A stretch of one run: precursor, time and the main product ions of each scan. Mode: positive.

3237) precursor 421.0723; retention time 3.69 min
[67.061, 500],
[69.974, 500],
[98.867, 1000],
[113.889, 500],
[126.060, 500],
[147.124, 500],
[151.033, 1000],
[171.096, 500],
[196.032, 500],
[197.908, 500],
[198.965, 500],
[200.059, 500],
[226.955, 500],
[235.203, 500],
[237.036, 500],
[240.993, 500],
[250.039, 500],
[254.996, 500],
[257.983, 500],
[269.158, 500],
[380.021, 1000],
[421.078, 1000]

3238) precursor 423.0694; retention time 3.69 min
[63.953, 500],
[82.990, 500],
[96.129, 500],
[101.856, 500],
[128.051, 500],
[144.173, 500],
[174.161, 500],
[186.106, 500],
[187.128, 500],
[190.081, 500],
[199.144, 500],
[221.011, 500],
[222.986, 500],
[224.874, 500],
[225.131, 500],
[232.032, 500],
[235.943, 500],
[237.792, 500],
[245.180, 500],
[259.957, 500],
[381.807, 1000],
[405.066, 1000]

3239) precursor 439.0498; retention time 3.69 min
[157.066, 57],
[167.830, 57],
[170.998, 57],
[172.009, 57],
[172.952, 57],
[174.007, 57],
[181.030, 57],
[182.018, 57],
[183.156, 57],
[194.007, 114],
[205.011, 57],
[210.005, 114],
[211.129, 57],
[212.012, 57],
[238.002, 1000],
[240.001, 750],
[258.017, 114],
[344.014, 114],
[353.985, 114],
[380.024, 114],
[397.998, 172],
[421.038, 114]

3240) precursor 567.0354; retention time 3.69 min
[197.953, 500],
[204.886, 500],
[217.797, 500],
[232.244, 500],
[237.067, 500],
[238.009, 500],
[239.244, 500],
[251.242, 500],
[254.815, 500],
[259.086, 500],
[275.102, 500],
[302.160, 500],
[304.103, 500],
[305.141, 500],
[323.143, 500],
[325.302, 500],
[333.928, 500],
[344.697, 500],
[349.859, 500],
[351.322, 500],
[459.005, 1000],
[495.018, 1000]

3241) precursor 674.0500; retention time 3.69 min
[87.055, 132],
[88.925, 132],
[114.868, 132],
[176.134, 132],
[178.195, 132],
[180.056, 132],
[186.210, 132],
[200.053, 132],
[208.791, 132],
[220.744, 132],
[229.779, 132],
[237.905, 132],
[246.262, 132],
[259.923, 132],
[275.792, 132],
[289.003, 132],
[294.898, 132],
[316.968, 132],
[523.312, 263],
[578.517, 263],
[584.016, 1000],
[674.055, 796]

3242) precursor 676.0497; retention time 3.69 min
[150.045, 172],
[161.118, 172],
[165.016, 172],
[195.101, 172],
[236.987, 172],
[239.762, 172],
[242.052, 172],
[254.171, 172],
[259.097, 172],
[260.742, 172],
[263.051, 172],
[283.132, 172],
[305.256, 344],
[329.666, 172],
[382.851, 172],
[383.175, 172],
[387.670, 172],
[387.994, 172],
[526.055, 344],
[585.998, 344],
[674.059, 344],
[676.042, 1000]

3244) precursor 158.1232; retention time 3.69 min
[46.069, 47],
[48.050, 47],
[56.056, 47],
[56.943, 47],
[58.068, 141],
[67.058, 94],
[68.049, 47],
[70.069, 47],
[71.075, 94],
[72.082, 47],
[72.974, 47],
[81.059, 47],
[84.080, 94],
[85.094, 47],
[86.102, 235],
[97.070, 47],
[98.100, 673],
[98.978, 94],
[102.059, 635],
[103.058, 47],
[112.080, 47],
[158.123, 1000]

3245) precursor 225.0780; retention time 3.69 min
[82.067, 96],
[83.001, 42],
[94.067, 29],
[96.081, 22],
[101.011, 29],
[101.953, 29],
[109.080, 29],
[111.008, 22],
[153.050, 400],
[158.123, 22],
[179.076, 36],
[180.076, 22],
[181.085, 22],
[197.076, 36],
[225.078, 1000]

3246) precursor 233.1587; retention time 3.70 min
[47.979, 70],
[56.051, 105],
[86.098, 1000],
[153.052, 105],
[225.078, 209]

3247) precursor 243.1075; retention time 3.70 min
[61.899, 333],
[70.069, 333],
[76.041, 333],
[82.071, 667],
[84.048, 333],
[86.100, 333],
[93.020, 333],
[96.025, 333],
[97.023, 333],
[98.982, 333],
[99.984, 667],
[100.976, 667],
[102.973, 667],
[111.034, 333],
[121.879, 333],
[124.087, 333],
[127.026, 333],
[130.058, 333],
[138.060, 667],
[152.076, 1000],
[163.092, 667],
[180.073, 1000]

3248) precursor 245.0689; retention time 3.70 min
[48.965, 40],
[58.995, 81],
[68.052, 81],
[70.068, 40],
[74.933, 40],
[80.053, 203],
[84.002, 40],
[85.011, 40],
[85.950, 40],
[90.947, 40],
[95.023, 40],
[96.043, 81],
[97.012, 81],
[98.044, 40],
[102.971, 329],
[108.048, 81],
[112.053, 81],
[114.039, 342],
[142.036, 1000],
[154.944, 81],
[172.953, 81],
[234.116, 81]

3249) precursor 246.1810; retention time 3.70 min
[85.032, 1000]

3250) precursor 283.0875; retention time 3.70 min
[85.032, 1000],
[136.065, 669]

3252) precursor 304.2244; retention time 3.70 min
[60.082, 66],
[69.068, 53],
[85.029, 1000],
[97.107, 53],
[103.041, 53],
[125.102, 53],
[143.112, 53],
[144.105, 53],
[145.055, 53],
[304.221, 108]

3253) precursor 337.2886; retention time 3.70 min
[56.966, 333],
[60.062, 333],
[65.028, 333],
[67.061, 333],
[69.069, 667],
[74.891, 333],
[80.893, 333],
[81.997, 333],
[83.089, 333],
[85.034, 333],
[92.090, 333],
[93.070, 667],
[95.088, 667],
[97.103, 333],
[123.133, 333],
[125.838, 333],
[126.090, 333],
[137.995, 333],
[144.090, 333],
[154.088, 667],
[162.171, 333],
[182.087, 1000]

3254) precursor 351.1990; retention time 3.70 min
[122.073, 297],
[152.066, 45],
[156.053, 45],
[212.118, 1000],
[230.127, 443]

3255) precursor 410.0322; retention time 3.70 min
[70.058, 250],
[81.087, 250],
[82.055, 250],
[93.027, 250],
[122.079, 500],
[141.043, 250],
[147.933, 250],
[151.962, 250],
[153.154, 250],
[154.084, 250],
[155.829, 250],
[158.190, 250],
[161.986, 250],
[172.881, 250],
[181.092, 250],
[184.835, 250],
[194.097, 250],
[212.118, 1000],
[230.129, 750],
[278.002, 500],
[320.000, 500],
[350.019, 750]

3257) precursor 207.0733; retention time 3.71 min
[70.001, 667],
[70.983, 333],
[83.003, 667],
[84.003, 333],
[85.979, 333],
[91.044, 333],
[105.075, 333],
[106.075, 333],
[111.008, 667],
[116.059, 333],
[117.060, 667],
[120.054, 667],
[124.064, 333],
[125.030, 667],
[125.875, 333],
[132.082, 333],
[133.084, 1000],
[144.055, 667],
[152.954, 333],
[161.086, 333],
[163.124, 333],
[181.183, 333]

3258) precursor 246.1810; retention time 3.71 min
[85.032, 1000]

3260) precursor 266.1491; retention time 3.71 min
[60.083, 44],
[85.030, 1000],
[105.035, 77],
[136.065, 51]

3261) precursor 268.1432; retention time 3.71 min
[57.035, 43],
[85.030, 109],
[136.067, 1000]

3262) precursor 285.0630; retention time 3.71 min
[61.970, 93],
[63.071, 93],
[66.060, 93],
[85.036, 93],
[90.025, 93],
[103.897, 93],
[128.990, 93],
[136.067, 1000],
[136.170, 93],
[137.046, 279],
[150.057, 93],
[151.054, 93],
[152.073, 279],
[156.013, 93],
[173.858, 93],
[180.222, 93],
[197.983, 93],
[198.254, 93],
[199.241, 93],
[206.985, 93],
[209.077, 93],
[241.078, 186]

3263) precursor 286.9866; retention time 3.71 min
[57.076, 120],
[65.938, 120],
[73.017, 120],
[88.115, 120],
[98.975, 239],
[100.994, 120],
[112.928, 120],
[114.961, 120],
[121.026, 239],
[126.058, 120],
[129.164, 120],
[136.043, 120],
[149.072, 120],
[154.937, 598],
[156.069, 120],
[156.948, 120],
[157.055, 120],
[168.001, 120],
[169.129, 120],
[196.950, 359],
[198.965, 598],
[214.963, 1000]

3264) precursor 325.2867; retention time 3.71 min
[54.991, 500],
[55.945, 500],
[57.064, 500],
[59.050, 500],
[60.058, 500],
[83.085, 500],
[94.063, 500],
[95.085, 1000],
[97.103, 500],
[102.024, 500],
[105.933, 500],
[122.078, 500],
[122.964, 500],
[127.137, 500],
[135.151, 500],
[136.080, 500],
[150.057, 500],
[152.033, 500],
[156.055, 500],
[159.082, 500],
[163.016, 500],
[173.966, 500]

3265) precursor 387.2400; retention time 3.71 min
[63.984, 124],
[67.036, 124],
[72.083, 1000],
[83.058, 124],
[87.044, 124],
[129.106, 124],
[134.092, 124],
[136.061, 247],
[156.037, 124],
[167.159, 124],
[168.951, 124],
[171.152, 124],
[175.108, 124],
[178.051, 124],
[179.163, 124],
[185.002, 124],
[185.139, 247],
[213.131, 247],
[239.912, 247],
[250.957, 247],
[278.954, 247],
[304.922, 247]

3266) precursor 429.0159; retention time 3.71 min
[94.113, 152],
[97.030, 152],
[123.017, 152],
[151.121, 152],
[170.025, 152],
[205.067, 152],
[206.967, 152],
[209.797, 152],
[209.907, 152],
[213.096, 152],
[219.809, 152],
[244.224, 304],
[256.968, 457],
[266.960, 457],
[274.985, 304],
[278.954, 841],
[296.972, 304],
[316.995, 304],
[338.988, 761],
[347.007, 1000],
[356.989, 304],
[368.995, 761]

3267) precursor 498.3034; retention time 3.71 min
[53.042, 97],
[53.974, 97],
[66.900, 97],
[88.040, 291],
[106.051, 194],
[110.889, 97],
[135.000, 97],
[135.113, 97],
[142.120, 97],
[155.010, 291],
[173.025, 97],
[173.788, 97],
[184.081, 97],
[213.048, 97],
[221.234, 97],
[232.253, 97],
[242.041, 97],
[313.288, 1000],
[326.273, 194],
[338.975, 291],
[347.004, 194],
[393.271, 194]

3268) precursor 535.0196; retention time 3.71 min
[155.012, 114],
[158.947, 114],
[176.056, 114],
[178.068, 114],
[194.828, 114],
[213.235, 114],
[224.946, 114],
[237.920, 114],
[239.196, 114],
[241.217, 114],
[243.109, 114],
[243.815, 114],
[256.182, 228],
[261.057, 114],
[313.286, 228],
[366.952, 228],
[384.962, 728],
[444.989, 228],
[448.197, 228],
[451.930, 228],
[475.000, 1000],
[535.018, 228]

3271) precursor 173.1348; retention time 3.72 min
[41.038, 42],
[42.035, 356],
[43.054, 42],
[44.051, 155],
[55.057, 63],
[59.062, 84],
[69.070, 208],
[71.062, 105],
[73.070, 42],
[83.003, 42],
[84.896, 42],
[85.080, 42],
[86.098, 1000],
[91.057, 42],
[94.041, 42],
[97.069, 42],
[109.054, 42],
[110.100, 42],
[118.071, 84],
[127.129, 84],
[150.083, 105]

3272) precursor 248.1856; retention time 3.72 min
[57.069, 55],
[60.083, 60],
[85.030, 1000],
[86.034, 467],
[87.035, 454]

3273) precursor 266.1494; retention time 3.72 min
[85.032, 1000],
[105.035, 107],
[136.067, 62]

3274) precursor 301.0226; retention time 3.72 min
[45.911, 90],
[59.062, 90],
[79.037, 90],
[85.029, 1000],
[105.039, 180],
[122.059, 90],
[123.044, 180],
[128.977, 90],
[134.031, 180],
[136.064, 180],
[137.043, 90],
[137.870, 90],
[145.977, 90],
[150.974, 90],
[156.931, 90],
[158.981, 90],
[167.113, 90],
[168.981, 90],
[174.111, 90],
[174.970, 90],
[179.031, 90],
[210.986, 451]

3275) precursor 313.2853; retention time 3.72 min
[43.058, 500],
[53.061, 500],
[54.921, 500],
[57.033, 500],
[69.072, 500],
[71.090, 1000],
[85.104, 1000],
[91.064, 500],
[95.092, 500],
[97.102, 500],
[101.042, 500],
[103.078, 500],
[109.099, 500],
[111.925, 500],
[114.999, 500],
[118.072, 500],
[126.092, 500],
[129.111, 500],
[137.053, 500],
[149.029, 500],
[164.861, 500],
[199.981, 1000]

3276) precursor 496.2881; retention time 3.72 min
[60.014, 62],
[83.085, 124],
[88.046, 62],
[104.029, 62],
[106.056, 124],
[110.976, 62],
[115.100, 62],
[118.141, 62],
[121.126, 62],
[136.020, 62],
[138.180, 62],
[144.127, 62],
[155.014, 124],
[184.095, 62],
[197.870, 62],
[205.841, 62],
[209.065, 62],
[235.800, 62],
[237.231, 186],
[242.059, 62],
[311.269, 1000],
[478.268, 124]

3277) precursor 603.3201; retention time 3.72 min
[88.041, 400],
[133.100, 400],
[149.139, 200],
[155.016, 400],
[161.143, 200],
[174.033, 200],
[176.136, 200],
[180.139, 200],
[193.823, 200],
[203.150, 200],
[223.120, 200],
[224.992, 200],
[263.776, 200],
[269.234, 1000],
[287.252, 800],
[304.746, 200],
[305.146, 200],
[311.282, 400],
[315.763, 200],
[343.328, 400],
[361.291, 600],
[391.247, 400]

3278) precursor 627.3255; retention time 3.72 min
[139.079, 253],
[155.014, 506],
[163.149, 253],
[200.051, 126],
[209.759, 126],
[215.152, 126],
[250.808, 126],
[251.178, 253],
[261.035, 126],
[265.097, 126],
[267.220, 253],
[293.235, 380],
[311.254, 506],
[341.815, 253],
[367.337, 1000],
[385.283, 506],
[390.733, 253],
[465.268, 253],
[473.308, 253],
[514.451, 253],
[603.491, 253],
[609.305, 253]

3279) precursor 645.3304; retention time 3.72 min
[182.032, 103],
[189.802, 103],
[189.933, 103],
[194.091, 103],
[196.048, 103],
[201.018, 103],
[227.192, 206],
[235.828, 103],
[239.762, 103],
[243.179, 103],
[251.280, 103],
[253.931, 103],
[254.949, 206],
[256.203, 103],
[258.805, 103],
[259.203, 103],
[269.238, 206],
[311.249, 515],
[317.068, 206],
[338.034, 206],
[385.285, 1000],
[585.012, 206]

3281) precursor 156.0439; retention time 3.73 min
[42.037, 90],
[56.051, 179],
[56.969, 179],
[65.041, 90],
[68.053, 90],
[70.069, 90],
[72.941, 90],
[81.034, 90],
[82.058, 179],
[83.063, 449],
[91.059, 359],
[93.049, 359],
[102.055, 179],
[104.044, 90],
[110.075, 703],
[117.062, 269],
[118.068, 585],
[119.075, 1000],
[120.067, 90],
[129.042, 90],
[135.957, 90],
[152.029, 179]

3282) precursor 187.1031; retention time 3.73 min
[56.966, 750],
[57.072, 250],
[60.054, 250],
[62.084, 250],
[63.985, 250],
[83.092, 250],
[85.029, 1000],
[88.023, 500],
[91.060, 250],
[95.062, 250],
[96.033, 250],
[98.007, 500],
[100.993, 250],
[104.916, 250],
[112.954, 250],
[119.076, 500],
[124.860, 214],
[126.123, 214],
[138.124, 500],
[145.101, 250],
[158.829, 250],
[170.049, 250]

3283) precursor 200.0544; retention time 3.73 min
[91.056, 137],
[98.978, 263],
[118.068, 564],
[119.076, 650],
[154.048, 1000]

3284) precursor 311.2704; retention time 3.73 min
[43.054, 48],
[55.055, 160],
[57.034, 80],
[67.054, 80],
[69.072, 252],
[71.089, 48],
[79.056, 64],
[81.072, 117],
[83.087, 222],
[91.056, 112],
[93.073, 108],
[95.089, 150],
[97.103, 80],
[98.978, 203],
[107.090, 80],
[109.107, 48],
[111.115, 48],
[118.069, 395],
[119.078, 346],
[121.109, 80],
[135.121, 48],
[154.044, 1000]

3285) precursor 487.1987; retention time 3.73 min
[112.053, 1000],
[244.101, 101]

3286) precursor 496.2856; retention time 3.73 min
[88.038, 90],
[106.051, 49],
[112.055, 1000],
[155.021, 49],
[237.235, 49],
[244.101, 61],
[252.183, 49],
[311.269, 452],
[324.268, 72]

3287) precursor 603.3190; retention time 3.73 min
[98.990, 280],
[155.014, 947],
[172.110, 140],
[175.117, 140],
[177.034, 140],
[178.042, 140],
[178.894, 140],
[179.091, 140],
[259.267, 280],
[269.236, 560],
[287.249, 773],
[303.359, 280],
[311.282, 280],
[317.071, 420],
[324.258, 280],
[341.321, 420],
[343.326, 907],
[355.199, 280],
[361.288, 1000],
[365.806, 280],
[441.265, 280],
[603.315, 560]

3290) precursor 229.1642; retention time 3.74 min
[41.042, 65],
[56.968, 196],
[63.890, 65],
[69.074, 261],
[70.066, 1000],
[84.082, 131],
[86.099, 902],
[97.015, 65],
[97.989, 65],
[98.964, 65],
[100.993, 131],
[101.947, 65],
[109.057, 196],
[111.090, 65],
[116.076, 661],
[119.040, 65],
[126.974, 65],
[128.991, 131],
[133.053, 65],
[138.964, 131],
[150.081, 327],
[183.097, 261]

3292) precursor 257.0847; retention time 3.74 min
[98.979, 71],
[112.053, 1000]

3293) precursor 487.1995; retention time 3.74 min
[112.055, 1000],
[244.101, 65]

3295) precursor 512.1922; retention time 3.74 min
[112.055, 632],
[134.034, 130],
[137.051, 98],
[244.099, 163],
[266.086, 1000],
[268.089, 65],
[327.305, 98]

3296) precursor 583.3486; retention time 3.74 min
[85.103, 77],
[109.036, 62],
[155.014, 1000],
[267.277, 112],
[281.054, 46],
[317.078, 92],
[341.321, 833],
[411.330, 46],
[421.289, 217],
[429.331, 113],
[565.339, 147],
[583.341, 46]

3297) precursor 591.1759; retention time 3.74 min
[94.992, 86],
[112.053, 1000],
[121.952, 86],
[155.016, 216],
[156.971, 43],
[158.146, 43],
[167.998, 43],
[184.807, 43],
[244.103, 173],
[257.232, 43],
[259.185, 43],
[260.254, 43],
[260.801, 43],
[267.286, 43],
[268.160, 43],
[284.012, 43],
[312.274, 130],
[341.311, 263],
[411.037, 86],
[421.277, 86],
[429.343, 130],
[565.326, 86]

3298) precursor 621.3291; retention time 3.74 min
[149.103, 155],
[157.105, 78],
[173.024, 78],
[175.125, 78],
[176.128, 78],
[184.078, 155],
[184.792, 78],
[189.163, 155],
[190.050, 78],
[200.869, 78],
[203.182, 232],
[205.152, 78],
[243.293, 155],
[269.236, 310],
[287.261, 232],
[317.076, 232],
[335.082, 155],
[361.294, 1000],
[441.256, 310],
[500.971, 155],
[581.296, 155],
[621.325, 576]

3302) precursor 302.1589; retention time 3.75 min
[42.035, 62],
[59.062, 1000],
[112.053, 419]

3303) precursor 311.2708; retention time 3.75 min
[40.963, 214],
[42.063, 107],
[55.057, 534],
[57.033, 427],
[59.063, 427],
[67.057, 321],
[69.072, 1000],
[71.092, 107],
[75.089, 107],
[79.056, 107],
[81.074, 321],
[83.085, 427],
[85.064, 107],
[93.068, 321],
[107.093, 214],
[111.126, 214],
[112.058, 321],
[121.103, 321],
[125.098, 214],
[135.121, 321],
[137.054, 214],
[210.982, 214]

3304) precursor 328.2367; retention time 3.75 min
[59.060, 107],
[60.056, 107],
[70.069, 684],
[72.083, 214],
[85.078, 107],
[86.103, 107],
[116.070, 161],
[154.937, 161],
[169.134, 214],
[183.152, 268],
[185.178, 107],
[196.952, 161],
[197.138, 107],
[198.965, 214],
[200.136, 107],
[214.963, 1000],
[215.146, 107],
[231.175, 107],
[232.969, 107],
[238.009, 161],
[254.158, 107],
[286.980, 161]

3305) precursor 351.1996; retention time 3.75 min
[59.063, 42],
[70.066, 42],
[73.079, 42],
[122.075, 325],
[126.043, 83],
[156.050, 83],
[212.118, 1000],
[230.129, 817]

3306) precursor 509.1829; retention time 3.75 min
[134.036, 113],
[266.084, 1000]

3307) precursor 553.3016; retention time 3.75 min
[134.039, 69],
[155.018, 115],
[237.227, 69],
[266.086, 1000],
[311.267, 69],
[399.292, 69]

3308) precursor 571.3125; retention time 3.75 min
[155.016, 60],
[211.155, 91],
[311.272, 1000],
[328.246, 91],
[335.080, 60]

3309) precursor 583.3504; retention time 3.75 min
[83.086, 57],
[95.086, 42],
[98.985, 57],
[109.104, 57],
[137.137, 57],
[155.016, 771],
[267.273, 139],
[311.279, 92],
[317.076, 175],
[341.319, 1000],
[421.286, 156],
[429.343, 88],
[565.343, 71]

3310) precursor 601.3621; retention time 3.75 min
[155.012, 161],
[267.275, 49],
[317.071, 58],
[341.321, 1000],
[342.319, 55],
[421.286, 74],
[565.326, 62]

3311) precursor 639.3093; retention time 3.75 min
[95.011, 31],
[112.053, 237],
[115.154, 31],
[123.831, 31],
[155.005, 31],
[185.970, 31],
[189.918, 31],
[209.242, 31],
[220.235, 31],
[244.103, 93],
[267.284, 93],
[335.092, 62],
[341.319, 409],
[361.288, 62],
[362.291, 62],
[373.043, 62],
[421.292, 93],
[459.243, 62],
[495.256, 62],
[565.349, 62],
[579.085, 62],
[639.305, 1000]

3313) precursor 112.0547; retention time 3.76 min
[40.020, 96],
[42.035, 93],
[52.022, 123],
[67.031, 403],
[68.015, 293],
[69.049, 208],
[94.042, 227],
[95.027, 1000],
[112.055, 292]

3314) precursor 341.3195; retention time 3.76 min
[46.067, 251],
[52.021, 126],
[57.078, 251],
[59.958, 126],
[67.030, 251],
[68.015, 251],
[69.047, 126],
[71.086, 503],
[76.929, 251],
[81.076, 126],
[83.087, 377],
[85.109, 126],
[89.965, 126],
[94.044, 126],
[95.025, 1000],
[97.102, 126],
[110.038, 126],
[112.061, 251],
[150.000, 251],
[168.971, 126],
[194.983, 251],
[214.967, 251]

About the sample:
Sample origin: Homo sapiens
Mass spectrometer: ABI Sciex 6600 TripleTOF
Run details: strain: MCF-7; material: breast cancer cells; genotype: YEATS6 knockdown; sample source: MCF-7 cell; chromatography: Reversed phase; ACQUITY UPLC BEH Amide (100 x 2.1mm,1.7um)
Study: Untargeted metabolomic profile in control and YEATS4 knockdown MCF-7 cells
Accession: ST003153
